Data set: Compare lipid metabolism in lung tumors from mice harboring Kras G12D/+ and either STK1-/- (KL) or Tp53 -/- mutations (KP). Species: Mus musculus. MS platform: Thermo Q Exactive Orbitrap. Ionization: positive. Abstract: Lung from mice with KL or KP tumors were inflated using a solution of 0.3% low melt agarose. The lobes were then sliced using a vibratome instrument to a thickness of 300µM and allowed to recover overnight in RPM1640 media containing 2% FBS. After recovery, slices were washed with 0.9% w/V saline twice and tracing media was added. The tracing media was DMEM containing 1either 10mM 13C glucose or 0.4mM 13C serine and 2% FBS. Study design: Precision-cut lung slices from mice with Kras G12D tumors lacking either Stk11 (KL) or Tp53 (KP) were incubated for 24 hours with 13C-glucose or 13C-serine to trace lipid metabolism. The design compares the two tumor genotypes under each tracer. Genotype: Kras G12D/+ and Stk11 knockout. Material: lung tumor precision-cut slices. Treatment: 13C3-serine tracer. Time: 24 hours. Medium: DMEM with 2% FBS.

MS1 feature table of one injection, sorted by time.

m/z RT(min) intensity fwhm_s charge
688.587 14.26 1.3e6 6 -
876.683 14.26 1.2e6 9 1
718.641 14.26 1.2e6 15 -
622.578 14.27 2.9e6 7 1
654.666 14.27 2.4e6 10 -
677.654 14.27 2.0e6 6 1
636.655 14.27 1.4e6 6 -
606.553 14.27 9.3e5 7 -
802.759 14.27 7.7e5 16 -
1485.304 14.27 7.3e5 5 1
553.519 14.28 6.2e6 6 1
1325.277 14.29 1.7e6 5 1
1303.294 14.29 1.6e6 5 1
1223.122 14.29 5.9e5 4 -
818.663 14.30 3.8e6 9 1
812.672 14.30 6.7e5 20 -
810.637 14.30 6.2e5 10 -
686.584 14.30 3.6e6 8 1
612.607 14.30 3.5e6 6 1
575.501 14.30 2.6e6 8 1
1078.804 14.30 7.9e5 6 -
707.677 14.31 2.9e6 12 1
729.586 14.31 9.8e5 7 -
676.587 14.31 5.9e5 5 1
717.637 14.32 3.9e6 16 -
902.700 14.32 6.7e5 7 1
828.683 14.33 1.5e6 16 1
891.727 14.33 7.7e5 6 -
728.582 14.34 1.7e6 7 -
653.663 14.34 1.1e6 6 -
679.584 14.35 1.7e6 6 1
639.591 14.35 1.3e6 6 1
1030.805 14.35 1.0e6 12 1
675.631 14.35 7.8e5 6 -
802.632 14.36 4.9e6 9 1
817.722 14.36 4.1e6 3 1
1267.149 14.36 1.9e6 6 1
836.695 14.36 1.7e6 5 1
652.659 14.36 1.2e6 5 -
890.722 14.36 9.7e5 12 -
